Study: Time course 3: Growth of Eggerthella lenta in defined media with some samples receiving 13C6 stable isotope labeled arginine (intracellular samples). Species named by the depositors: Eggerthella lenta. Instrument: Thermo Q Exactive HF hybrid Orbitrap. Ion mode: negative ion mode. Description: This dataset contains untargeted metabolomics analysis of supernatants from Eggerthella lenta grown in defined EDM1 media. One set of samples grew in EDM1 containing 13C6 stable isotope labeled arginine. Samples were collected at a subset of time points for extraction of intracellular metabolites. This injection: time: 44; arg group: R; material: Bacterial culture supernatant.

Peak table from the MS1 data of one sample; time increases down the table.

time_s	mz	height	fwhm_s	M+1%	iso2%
597	129.0558	9.4e4	170	-	-
597	294.8623	7.4e4	5	-	-
597	153.8686	4.6e4	13	-	-
597	155.8657	3.7e4	10	-	-
597	98.9393	3.7e4	22	-	-
597	314.8865	3.1e4	4	-	-
597	186.9340	3.1e4	11	-	-
597	164.9476	2.7e4	6	-	-
597	102.9320	2.3e4	19	-	-
597	131.0350	1.9e4	25	-	-
597	135.8948	1.9e4	11	-	-
597	116.9963	1.6e4	9	-	-
597	212.0199	1.5e4	10	-	-
597	128.0093	1.3e4	9	-	-
598	161.9137	1.4e5	16	-	-
598	134.8947	1.3e5	24	-	-
598	216.9189	1.1e5	10	-	-
598	296.8203	5.1e4	8	26	-
598	276.8518	2.7e4	4	-	-
598	162.9138	2.3e4	9	-	-
598	336.8686	2.3e4	5	-	-
598	214.8596	2.0e4	6	-	-
598	141.0016	1.8e4	6	-	-
598	116.9051	1.7e4	32	-	-
598	145.9418	1.6e4	25	-	-
598	143.9520	1.4e4	9	-	-
598	158.0460	1.2e4	6	-	-
599	98.9561	1.7e5	4	-	-
599	314.8960	6.6e4	10	-	-
599	215.8690	3.2e4	7	-	-
600	61.9973	3.0e4	26	-	-
600	231.9970	2.1e4	7	-	-
600	336.8781	1.9e4	11	-	-
601	113.9263	6.9e4	51	-	-
601	316.8444	2.1e4	10	-	-
602	181.9379	5.5e4	14	-	-
602	116.9305	2.1e4	8	-	-
602	231.8696	1.4e4	13	-	-
603	194.9059	9.9e4	26	-	-
603	314.9059	6.7e4	24	-	-
603	213.8800	5.6e4	25	-	-
603	292.9237	4.3e4	17	-	-
603	215.8769	2.2e4	19	-	-
603	91.0004	1.8e4	12	-	-
603	231.8647	1.5e4	12	-	-
603	159.9392	1.3e4	38	-	-
603	130.0510	1.5e5	13	-	-
603	116.9210	1.5e5	35	-	-
603	176.9361	8.7e4	20	-	-
603	412.8842	3.5e4	12	-	-
603	336.8880	3.1e4	24	-	-
603	294.8716	3.1e4	24	-	-
603	189.9318	2.4e4	33	-	-
603	434.8661	1.8e4	19	-	-
603	296.8719	1.4e4	22	-	-
605	216.9286	1.1e5	25	-	-
605	98.9560	3.0e4	9	-	-
605	61.9976	2.6e4	7	-	-
606	311.0017	1.3e5	8	10	10
606	117.9287	1.2e5	8	-	-
606	91.0202	4.5e4	7	-	-
606	117.9192	4.3e4	51	-	-
606	142.9290	3.9e4	27	-	-
607	346.8434	1.5e4	18	-	-
607	212.1339	1.2e4	10	-	-
607	102.0197	1.2e5	18	-	-
608	159.9792	1.8e4	34	20	-
608	262.9217	1.3e4	20	-	-
609	177.9032	1.7e4	56	-	-
610	96.9720	2.8e4	5	-	-
610	160.9762	2.2e4	34	-	-
610	266.8824	1.5e4	23	-	-
610	117.9287	1.1e5	5	-	-
610	91.0065	4.1e4	10	-	-
611	115.8984	2.0e4	12	-	-
611	90.9994	1.9e4	4	-	-
611	210.9502	1.8e4	23	-	-
612	118.0513	1.0e5	8	-	-
613	115.9232	1.5e4	11	-	-
614	91.0194	4.9e4	5	-	-
614	96.9868	3.4e4	13	-	-
614	115.9433	2.2e4	28	-	-
614	158.9786	1.5e5	36	-	-
614	181.9473	5.1e4	28	-	-
615	316.8538	3.3e4	24	-	-
615	194.9244	2.5e4	71	-	-
616	284.9161	2.9e4	28	-	-
616	201.9062	2.0e4	27	-	-
617	154.9283	1.3e4	28	-	-
618	115.8988	1.7e4	11	-	-
618	115.9444	1.5e4	5	-	-
620	243.8995	2.0e4	18	-	-
621	130.0510	1.4e5	7	-	-
621	111.0201	1.4e5	25	-	-
621	102.0197	1.1e5	17	-	-
622	119.9470	2.5e4	95	-	-
622	212.1308	1.5e4	43	-	-
622	96.9876	2.3e4	10	-	-
626	212.0177	1.5e4	42	-	-
627	61.9977	1.8e4	6	-	-
627	346.8867	1.7e4	33	-	-
627	175.0008	1.5e4	25	-	-
627	116.9528	1.3e4	6	-	-
627	116.9304	1.3e4	9	-	-
628	130.0510	1.4e5	3	-	-
628	171.9319	1.4e4	45	-	-
629	99.9259	9.3e4	92	-	-
629	278.8990	2.6e4	26	-	-
629	100.9260	1.4e4	59	-	-
630	226.9277	7.9e4	38	-	-
630	174.9133	2.0e4	16	-	-
630	118.0510	1.3e5	14	-	-
630	130.0510	1.3e5	6	-	-
630	294.9152	2.1e4	38	-	-
630	91.0004	1.8e4	20	-	-
632	175.9595	4.9e4	39	-	-
632	248.9097	4.1e4	41	-	-
633	208.9171	2.3e4	32	-	-
633	310.8800	2.1e4	24	-	-
633	223.9087	1.7e4	37	-	-
633	243.9178	1.5e4	37	-	-
633	304.9144	4.8e4	29	-	-
633	129.9364	2.3e4	41	-	-
633	96.9716	1.6e4	5	-	-
633	378.8680	1.4e4	25	-	-
634	174.9977	2.0e4	32	-	-
634	176.9604	1.8e4	30	-	-
634	174.9649	1.3e4	19	-	-
636	178.9491	3.3e4	33	-	-
636	316.8972	1.7e4	41	-	-
636	246.8866	1.4e4	33	-	-
637	102.0197	9.8e4	12	-	-
637	242.9437	5.8e4	51	-	-
637	320.8866	4.6e4	56	-	-
637	146.9614	4.5e4	31	-	-
637	163.8975	3.3e4	42	-	-
637	394.8403	1.7e4	43	-	-
637	100.9337	1.6e5	15	-	-
639	388.8744	1.7e4	59	-	-
640	130.0510	1.4e5	8	-	-
640	90.9886	3.4e4	13	-	-
640	174.9158	1.6e4	12	-	-
640	61.9798	1.4e4	13	-	-
640	96.9531	1.2e4	15	-	-
641	372.9018	1.9e4	22	-	-
642	192.9002	1.8e4	61	-	-
643	174.9264	2.6e4	49	-	-
643	326.8527	2.0e4	44	-	-
643	310.9313	1.8e4	53	-	-
644	111.0201	1.5e5	10	-	-
644	130.0510	1.4e5	6	-	-
644	118.0510	1.3e5	8	-	-
644	129.0558	9.4e4	25	-	-
644	164.9272	1.5e4	43	-	-
644	212.1343	1.2e4	23	-	-
645	91.0005	1.7e4	12	-	-
649	96.9602	6.4e4	65	-	-
649	202.9291	3.8e4	58	-	-
651	91.0190	4.0e4	11	-	-
651	96.9721	1.5e4	8	-	-
651	117.0232	1.3e4	6	-	-
653	100.9337	1.1e5	14	-	-
653	130.0510	1.5e5	9	-	-
653	111.0201	1.4e5	10	-	-
653	90.9884	4.3e4	5	-	-
653	61.9797	1.6e4	6	-	-
654	91.0003	1.7e4	6	-	-
656	239.9032	2.2e4	19	-	-
657	118.0510	1.3e5	7	-	-
657	102.0197	1.1e5	30	-	-
660	285.9088	3.0e4	25	-	-
661	117.0557	1.7e4	25	-	-
666	91.0004	1.7e4	18	-	-
667	61.9792	2.1e4	5	-	-
667	96.9525	1.5e4	20	-	-
667	116.9964	1.4e4	13	-	-
667	146.9327	1.3e4	34	-	-
672	111.0201	1.4e5	20	-	-
672	61.9972	2.2e4	15	-	-
673	118.0510	1.4e5	18	-	-
673	96.9712	1.5e4	12	-	-
676	90.9885	4.2e4	9	-	-
677	130.0510	1.5e5	21	-	-
677	129.9758	7.4e4	81	-	-
677	91.0200	4.3e4	5	-	-
677	90.9995	1.7e4	4	-	-
677	117.0424	1.3e4	31	-	-
685	111.0201	1.4e5	3	-	-
685	91.0204	3.6e4	7	-	-
685	129.0558	1.2e5	41	-	-
685	118.0510	1.0e5	11	-	-
685	61.9792	2.0e4	19	-	-
685	146.9687	1.5e4	7	-	-
685	116.9964	1.4e4	24	-	-
685	96.9522	1.4e4	17	-	-
688	91.0005	1.7e4	13	-	-
689	91.0192	4.4e4	7	-	-
690	121.0295	3.7e4	22	-	-
692	212.0174	1.3e4	20	-	-
693	111.0201	1.5e5	15	-	-
